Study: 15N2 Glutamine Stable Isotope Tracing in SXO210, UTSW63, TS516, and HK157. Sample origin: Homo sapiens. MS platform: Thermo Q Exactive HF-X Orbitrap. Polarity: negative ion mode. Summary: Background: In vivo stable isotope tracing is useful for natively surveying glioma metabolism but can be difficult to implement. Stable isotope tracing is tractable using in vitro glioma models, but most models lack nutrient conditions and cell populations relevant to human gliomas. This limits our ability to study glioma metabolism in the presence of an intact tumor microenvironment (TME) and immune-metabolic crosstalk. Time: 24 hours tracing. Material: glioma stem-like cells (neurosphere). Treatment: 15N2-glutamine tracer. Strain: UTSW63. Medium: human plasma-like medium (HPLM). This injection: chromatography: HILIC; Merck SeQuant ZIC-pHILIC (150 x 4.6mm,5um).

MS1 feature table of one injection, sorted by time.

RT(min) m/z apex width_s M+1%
13.25 392.863 3.4e4 26 -
13.27 196.904 5.9e4 15 -
13.27 116.952 4.0e4 30 -
13.29 119.059 5.1e4 34 -
13.29 332.950 4.8e4 64 -
13.29 214.926 3.8e4 62 -
13.33 140.986 5.0e4 16 -
13.33 408.891 4.2e4 77 -
13.35 156.944 4.3e4 34 -
13.37 310.902 4.2e4 60 -
13.37 488.905 4.1e4 19 -
13.37 269.212 3.4e4 67 -
13.39 313.931 6.4e4 50 -
13.39 238.993 5.4e4 130 -
13.39 101.080 3.9e4 37 -
13.41 172.915 3.3e4 71 -
13.41 400.924 3.2e4 83 -
13.43 194.957 3.6e4 16 -
13.45 327.181 6.2e4 111 -
13.45 396.888 5.9e4 101 -
13.45 452.884 4.9e4 29 -
13.45 146.966 4.0e4 84 -
13.45 85.999 3.6e4 33 -
13.45 478.892 3.3e4 41 -
13.47 131.082 6.7e4 19 -
13.50 119.059 3.6e4 16 -
13.54 173.104 2.3e5 21 -
13.54 260.873 4.0e4 13 -
13.56 255.107 6.3e4 22 -
13.56 292.904 5.8e4 120 -
13.56 94.030 3.7e4 57 -
13.58 94.993 4.4e5 81 -
13.58 238.891 1.7e5 11 -
13.58 274.947 6.6e4 99 -
13.58 408.906 4.2e4 55 -
13.60 556.869 7.4e4 64 -
13.60 115.003 4.0e4 112 -
13.62 172.970 3.8e5 142 -
13.62 194.909 5.8e4 65 -
13.64 154.947 4.5e5 4 -
13.64 310.914 3.0e5 138 -
13.64 101.042 3.8e4 62 -
13.64 345.015 3.5e4 81 -
13.66 217.029 2.3e5 50 -
13.66 210.931 2.0e5 127 -
13.66 232.937 1.5e5 136 -
13.66 510.875 5.2e4 112 -
13.66 654.846 4.5e4 15 -
13.66 115.920 3.3e4 78 -
13.70 154.947 4.5e5 14 -
13.70 224.850 5.9e4 26 -
13.70 118.009 3.4e4 71 -
13.72 140.986 5.1e4 13 -
13.72 194.855 3.9e4 15 -
13.74 374.961 3.2e4 68 -
13.76 370.881 2.5e5 180 -
13.76 412.862 6.2e4 104 -
13.76 488.863 3.4e4 56 -
13.78 311.914 4.7e4 91 -
13.78 372.878 4.2e4 90 -
13.78 96.977 3.4e4 34 -
13.80 438.899 6.6e4 122 -
13.80 95.025 4.7e4 91 -
13.82 76.970 1.2e5 56 -
13.82 299.002 6.4e4 122 -
13.82 534.887 4.8e4 78 -
13.82 432.898 4.1e4 48 -
13.82 224.851 4.0e4 15 -
13.82 594.825 3.4e4 50 -
13.82 98.949 3.3e4 35 -
13.85 119.059 5.6e4 19 -
13.85 74.033 3.6e4 32 -
13.87 454.873 5.1e4 76 -
13.89 392.917 1.0e5 86 -
13.89 305.023 4.6e4 83 -
13.89 141.020 3.8e4 28 -
13.89 566.840 3.7e4 64 -
13.89 330.929 3.6e4 60 -
13.89 137.035 3.5e4 20 -
13.91 99.006 5.1e5 11 -
13.91 389.891 6.6e4 116 -
13.91 141.048 4.0e4 14 -
13.91 297.153 3.2e4 131 -
13.93 170.997 5.0e4 132 -
13.93 119.011 4.5e4 41 -
13.93 294.993 3.3e4 68 -
13.95 99.006 4.5e5 6 -
13.97 526.848 4.4e4 96 -
13.97 410.987 3.4e4 47 -
13.99 474.866 9.5e4 171 32
13.99 470.894 8.9e4 120 -
13.99 490.840 8.1e4 103 -
13.99 162.982 4.4e4 44 -
13.99 378.932 3.4e4 78 -
13.99 362.906 3.3e4 97 -
14.01 235.953 1.5e5 130 -
14.01 156.994 3.7e4 39 -
14.03 263.035 6.5e4 94 -
14.03 212.075 4.1e4 8 -
14.05 484.879 6.7e4 81 -
